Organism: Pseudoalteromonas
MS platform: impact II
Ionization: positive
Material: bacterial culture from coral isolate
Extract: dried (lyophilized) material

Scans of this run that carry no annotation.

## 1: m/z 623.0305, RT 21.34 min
|mass/charge|Int.|
|:---|:---|
|125.9911|14|
|331.9546|35|
|351.9610|22|
|393.9716|37|
|413.9790|27|
|415.9729|22|
|455.9890|26|
|475.9937|34|
|477.9918|44|
|540.0078|70|
|558.0181|35|
|623.0327|100|

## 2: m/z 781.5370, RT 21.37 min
|mass/charge|Int.|
|:---|:---|
|425.2258|5|
|778.5081|8|
|779.5200|63|
|781.5345|100|

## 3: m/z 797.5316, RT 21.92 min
|mass/charge|Int.|
|:---|:---|
|101.0707|6|
|197.0814|6|
|218.0646|8|
|517.2952|8|
|797.5317|100|

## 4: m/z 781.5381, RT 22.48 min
|mass/charge|Int.|
|:---|:---|
|272.1016|3|
|425.2316|3|
|613.3852|2|
|781.5375|100|

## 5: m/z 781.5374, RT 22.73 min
|mass/charge|Int.|
|:---|:---|
|218.0543|3|
|257.0799|4|
|272.1020|4|
|407.2195|2|
|409.1984|15|
|410.2008|4|
|477.2621|8|
|763.5264|4|
|779.5211|14|
|781.5367|100|

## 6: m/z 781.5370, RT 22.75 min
|mass/charge|Int.|
|:---|:---|
|218.0548|5|
|257.0782|6|
|272.1017|6|
|383.1824|3|
|409.1991|36|
|410.2026|9|
|477.2625|11|
|763.5273|5|
|764.5301|3|
|779.5215|20|
|781.5371|100|

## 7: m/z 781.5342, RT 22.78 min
|mass/charge|Int.|
|:---|:---|
|218.0547|3|
|257.0776|5|
|272.1032|3|
|383.1837|3|
|409.1994|48|
|410.2021|13|
|477.2635|6|
|491.2788|4|
|763.5276|5|
|779.5237|22|
|781.5374|100|

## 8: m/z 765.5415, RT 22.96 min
|mass/charge|Int.|
|:---|:---|
|257.0776|2|
|765.5416|100|

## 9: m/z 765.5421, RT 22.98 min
|mass/charge|Int.|
|:---|:---|
|272.1019|2|
|765.5419|100|

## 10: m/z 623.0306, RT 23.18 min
|mass/charge|Int.|
|:---|:---|
|115.0872|31|
|289.9432|18|
|331.9542|21|
|351.9599|17|
|393.9703|40|
|413.9756|25|
|455.9883|25|
|475.9912|21|
|477.9903|35|
|540.0056|72|
|558.0195|34|
|623.0311|100|

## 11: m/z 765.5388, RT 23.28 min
|mass/charge|Int.|
|:---|:---|
|101.0710|100|
|102.0734|6|
|102.1286|1|
|198.9746|1|
|765.5432|36|

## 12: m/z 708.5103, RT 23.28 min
|mass/charge|Int.|
|:---|:---|
|439.2044|21|
|440.2094|8|
|495.2671|100|
|496.2701|32|
|551.3297|46|
|552.3330|16|
|607.3900|14|
|608.3942|6|
|663.4529|75|
|664.4569|30|
|708.5099|95|
